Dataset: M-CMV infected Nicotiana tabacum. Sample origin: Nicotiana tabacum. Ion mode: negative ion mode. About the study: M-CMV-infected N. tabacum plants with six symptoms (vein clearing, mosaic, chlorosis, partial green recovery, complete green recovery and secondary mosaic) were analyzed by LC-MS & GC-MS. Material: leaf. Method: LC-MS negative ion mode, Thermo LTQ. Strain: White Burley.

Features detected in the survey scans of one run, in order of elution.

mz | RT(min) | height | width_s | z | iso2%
587.2 | 0.84 | 7.8e2 | 3 | - | -
234.0 | 0.84 | 4.9e3 | 3 | - | -
178.3 | 0.84 | 4.6e3 | 4 | - | -
130.0 | 0.84 | 4.2e3 | 3 | - | -
265.1 | 0.84 | 2.3e3 | 2 | - | -
252.2 | 0.84 | 9.6e2 | 3 | - | -
276.3 | 0.85 | 1.8e3 | 2 | - | -
332.2 | 0.87 | 1.3e3 | 4 | - | -
333.0 | 0.88 | 2.2e3 | 2 | - | -
373.1 | 0.88 | 1.3e3 | 3 | - | -
142.1 | 0.88 | 1.2e3 | 10 | - | -
665.2 | 0.88 | 1.1e3 | 2 | - | -
230.0 | 0.88 | 1.1e3 | 10 | - | -
461.3 | 0.88 | 7.7e2 | 4 | - | -
309.2 | 0.89 | 3.1e3 | 3 | - | -
178.1 | 0.89 | 2.6e3 | 13 | - | -
304.0 | 0.90 | 6.7e3 | 2 | 1 | -
260.1 | 0.90 | 4.0e3 | 2 | - | -
246.1 | 0.91 | 1.3e3 | 5 | - | -
265.0 | 0.92 | 5.0e3 | 2 | - | -
503.2 | 0.93 | 3.7e3 | 2 | 1 | 12
98.2 | 0.93 | 3.0e3 | 7 | - | -
215.1 | 0.93 | 3.8e3 | 2 | - | -
336.2 | 0.93 | 9.2e2 | 2 | - | -
307.1 | 0.94 | 1.5e3 | 2 | - | -
280.5 | 0.94 | 7.8e2 | 3 | - | -
347.2 | 0.94 | 7.3e2 | 4 | - | -
234.1 | 0.95 | 1.3e3 | 2 | - | -
350.2 | 0.95 | 1.3e3 | 4 | - | -
244.2 | 0.98 | 8.6e2 | 6 | - | -
382.2 | 0.98 | 1.3e3 | 2 | - | -
536.3 | 0.98 | 1.3e3 | 3 | - | -
94.1 | 0.99 | 1.8e3 | 49 | - | -
312.0 | 0.99 | 7.5e2 | 3 | - | -
263.0 | 1.01 | 7.8e2 | 3 | - | -
327.2 | 1.02 | 3.8e3 | 3 | 1 | -
243.1 | 1.03 | 3.2e3 | 2 | - | -
305.0 | 1.04 | 6.2e3 | 2 | 1 | -
271.1 | 1.04 | 1.6e3 | 3 | - | -
311.1 | 1.04 | 1.4e3 | 2 | - | -
293.2 | 1.04 | 8.1e2 | 4 | - | -
320.3 | 1.05 | 9.0e2 | 2 | 1 | -
277.1 | 1.05 | 9.0e2 | 4 | - | -
342.3 | 1.06 | 1.8e3 | 4 | - | -
252.4 | 1.06 | 9.4e2 | 6 | - | -
269.1 | 1.07 | 3.3e3 | 4 | - | -
267.0 | 1.07 | 2.8e3 | 4 | - | -
401.2 | 1.07 | 2.4e3 | 2 | - | -
312.6 | 1.07 | 2.3e3 | 2 | - | -
402.3 | 1.07 | 1.6e3 | 3 | - | -
251.1 | 1.07 | 1.5e3 | 2 | - | -
235.0 | 1.07 | 1.5e3 | 3 | - | -
338.2 | 1.07 | 1.3e3 | 3 | - | -
291.0 | 1.07 | 1.1e3 | 2 | - | -
302.2 | 1.07 | 1.0e3 | 4 | - | -
404.2 | 1.07 | 7.2e2 | 4 | - | -
345.1 | 1.07 | 5.9e3 | 2 | 1 | -
477.3 | 1.07 | 4.1e3 | 1 | 1 | -
302.9 | 1.07 | 3.1e3 | 2 | - | -
535.3 | 1.07 | 2.2e3 | 2 | 1 | -
212.1 | 1.07 | 1.9e3 | 3 | - | -
204.1 | 1.07 | 1.5e3 | 2 | - | -
359.1 | 1.07 | 1.4e3 | 2 | 1 | -
403.1 | 1.07 | 1.3e3 | 2 | - | -
479.3 | 1.07 | 1.3e3 | 2 | - | -
331.1 | 1.07 | 9.6e2 | 2 | - | -
551.2 | 1.07 | 8.9e2 | 2 | 1 | 26
417.2 | 1.07 | 7.4e2 | 2 | - | -
190.6 | 1.08 | 3.3e3 | 3 | - | -
245.1 | 1.08 | 2.5e3 | 2 | - | -
308.1 | 1.08 | 1.8e3 | 2 | - | -
340.1 | 1.08 | 9.5e2 | 2 | - | -
202.1 | 1.09 | 4.0e3 | 2 | - | -
206.0 | 1.09 | 2.2e3 | 2 | - | -
268.1 | 1.09 | 1.5e3 | 4 | - | -
405.1 | 1.09 | 7.2e2 | 3 | - | -
373.2 | 1.12 | 3.5e3 | 3 | - | -
98.1 | 1.12 | 1.9e3 | 10 | - | -
503.2 | 1.14 | 3.0e3 | 4 | 1 | -
259.1 | 1.15 | 1.9e3 | 5 | - | -
257.2 | 1.16 | 1.6e3 | 3 | - | -
325.2 | 1.16 | 8.0e2 | 4 | - | -
267.1 | 1.17 | 2.7e3 | 2 | - | -
460.3 | 1.17 | 1.1e3 | 2 | 1 | 20
373.2 | 1.17 | 7.9e2 | 3 | - | -
188.1 | 1.17 | 4.8e3 | 2 | - | -
260.9 | 1.17 | 3.3e3 | 2 | - | -
313.2 | 1.17 | 2.8e3 | 2 | 1 | -
216.1 | 1.17 | 2.0e3 | 2 | - | -
295.1 | 1.17 | 1.5e3 | 2 | - | -
405.1 | 1.17 | 1.5e3 | 2 | 1 | -
316.2 | 1.17 | 8.1e2 | 2 | - | -
246.3 | 1.18 | 6.8e3 | 3 | - | -
172.1 | 1.18 | 3.8e3 | 2 | - | -
280.0 | 1.18 | 2.5e3 | 2 | - | -
258.0 | 1.18 | 1.9e3 | 2 | - | -
317.4 | 1.18 | 1.8e3 | 21 | - | -
437.1 | 1.18 | 1.5e3 | 2 | - | -
301.9 | 1.18 | 1.3e3 | 2 | - | -
315.2 | 1.18 | 9.3e2 | 2 | - | -
278.3 | 1.18 | 9.2e2 | 3 | - | -
346.1 | 1.18 | 8.5e2 | 4 | - | -
260.1 | 1.18 | 7.5e2 | 4 | - | -
230.0 | 1.19 | 2.3e3 | 2 | - | -
240.1 | 1.19 | 9.0e2 | 7 | - | -
377.1 | 1.19 | 8.6e2 | 3 | - | -
225.9 | 1.20 | 6.2e3 | 2 | - | -
228.0 | 1.20 | 1.5e3 | 2 | - | -
286.1 | 1.20 | 8.4e2 | 4 | - | -
470.3 | 1.22 | 1.3e3 | 3 | - | -
326.9 | 1.22 | 8.8e2 | 2 | - | -
779.1 | 1.23 | 1.2e3 | 2 | - | -
467.3 | 1.24 | 1.6e3 | 2 | - | -
303.2 | 1.24 | 9.8e2 | 3 | - | -
443.1 | 1.24 | 8.6e2 | 2 | - | -
196.0 | 1.24 | 7.8e2 | 5 | - | -
190.1 | 1.25 | 2.0e3 | 6 | - | -
341.2 | 1.25 | 1.8e3 | 3 | - | -
282.2 | 1.25 | 2.1e3 | 4 | - | -
610.2 | 1.25 | 1.1e3 | 2 | - | -
304.8 | 1.25 | 8.5e2 | 3 | - | -
503.0 | 1.27 | 2.8e3 | 3 | - | -
380.1 | 1.27 | 1.2e3 | 2 | - | -
396.6 | 1.27 | 1.0e3 | 4 | - | -
383.1 | 1.27 | 7.1e2 | 4 | - | -
459.1 | 1.28 | 3.9e3 | 1 | 1 | -
373.1 | 1.28 | 3.3e3 | 3 | 1 | 12
258.2 | 1.28 | 1.2e3 | 5 | - | -
297.1 | 1.29 | 6.3e3 | 2 | 1 | -
216.2 | 1.29 | 1.1e3 | 3 | - | -
610.2 | 1.30 | 2.3e3 | 2 | - | -
467.2 | 1.30 | 2.1e3 | 2 | 1 | -
457.4 | 1.30 | 1.6e3 | 2 | - | -
217.0 | 1.30 | 4.4e3 | 2 | - | -
170.0 | 1.31 | 4.8e3 | 3 | - | -
323.2 | 1.31 | 1.0e3 | 2 | - | -
264.2 | 1.31 | 9.5e2 | 2 | - | -
300.1 | 1.31 | 7.1e2 | 4 | - | -
189.0 | 1.32 | 1.3e3 | 5 | - | -
353.1 | 1.33 | 1.4e3 | 2 | 1 | -
361.2 | 1.34 | 5.7e3 | 1 | - | -
611.2 | 1.34 | 4.2e3 | 2 | 1 | -
180.0 | 1.34 | 3.9e3 | 2 | - | -
336.0 | 1.34 | 1.2e3 | 2 | - | -
86.2 | 1.34 | 9.2e2 | 6 | - | -
327.9 | 1.34 | 9.1e2 | 3 | - | -
236.3 | 1.34 | 8.5e2 | 3 | - | -
292.2 | 1.34 | 7.4e2 | 2 | - | -
142.0 | 1.35 | 2.1e3 | 2 | - | -
314.2 | 1.35 | 1.1e3 | 7 | - | -
421.2 | 1.35 | 1.1e3 | 2 | 1 | -
385.2 | 1.35 | 7.9e2 | 3 | - | -
218.1 | 1.35 | 6.5e3 | 2 | - | -
311.2 | 1.35 | 2.6e3 | 2 | 1 | -
458.2 | 1.35 | 1.9e3 | 1 | - | -
322.0 | 1.35 | 9.5e2 | 2 | - | -
258.0 | 1.35 | 7.3e2 | 4 | - | -
342.2 | 1.36 | 1.6e3 | 5 | - | -
160.2 | 1.36 | 1.3e3 | 5 | - | -
284.2 | 1.37 | 5.1e3 | 2 | - | -
509.2 | 1.37 | 4.9e3 | 2 | - | -
282.6 | 1.37 | 3.2e3 | 2 | - | -
315.0 | 1.37 | 3.1e3 | 5 | - | -
217.1 | 1.37 | 2.3e3 | 6 | - | -
525.1 | 1.37 | 1.7e3 | 2 | - | -
419.2 | 1.37 | 1.4e3 | 2 | - | -
753.2 | 1.37 | 1.1e3 | 2 | - | -
548.4 | 1.37 | 9.3e2 | 3 | - | -
315.3 | 1.38 | 3.5e3 | 3 | - | -
285.2 | 1.38 | 3.2e3 | 2 | - | -
304.1 | 1.38 | 2.8e3 | 3 | - | -
286.2 | 1.38 | 2.7e3 | 3 | - | -
303.1 | 1.38 | 2.6e3 | 2 | - | -
327.0 | 1.38 | 2.5e3 | 3 | - | -
261.1 | 1.38 | 2.5e3 | 2 | - | -
234.1 | 1.38 | 1.8e3 | 2 | - | -
533.2 | 1.38 | 1.5e3 | 2 | - | -
644.0 | 1.38 | 1.4e3 | 2 | 1 | 24
433.4 | 1.38 | 1.2e3 | 2 | 1 | -
250.9 | 1.38 | 8.4e2 | 3 | - | -
194.2 | 1.38 | 4.6e3 | 2 | - | -
267.1 | 1.38 | 3.3e3 | 2 | - | -
206.1 | 1.38 | 1.1e3 | 3 | - | -
415.2 | 1.38 | 1.0e3 | 3 | - | -
534.3 | 1.38 | 9.3e2 | 1 | 1 | -
823.2 | 1.38 | 8.6e2 | 4 | - | -
205.1 | 1.39 | 4.0e3 | 3 | - | -
308.1 | 1.39 | 3.8e3 | 2 | - | -
309.1 | 1.39 | 1.5e3 | 2 | 1 | -
365.2 | 1.39 | 1.2e3 | 2 | - | -
481.3 | 1.39 | 8.3e2 | 2 | - | -
321.2 | 1.39 | 7.7e2 | 5 | - | -
194.9 | 1.40 | 5.0e3 | 3 | 1 | -
222.2 | 1.40 | 1.7e3 | 6 | - | -
249.1 | 1.40 | 1.5e3 | 4 | - | -
202.1 | 1.40 | 1.1e3 | 3 | - | -
236.1 | 1.40 | 1.0e3 | 2 | - | -
324.3 | 1.40 | 7.8e2 | 3 | - | -
242.3 | 1.41 | 1.5e3 | 1 | - | -
216.1 | 1.41 | 1.1e3 | 3 | - | -
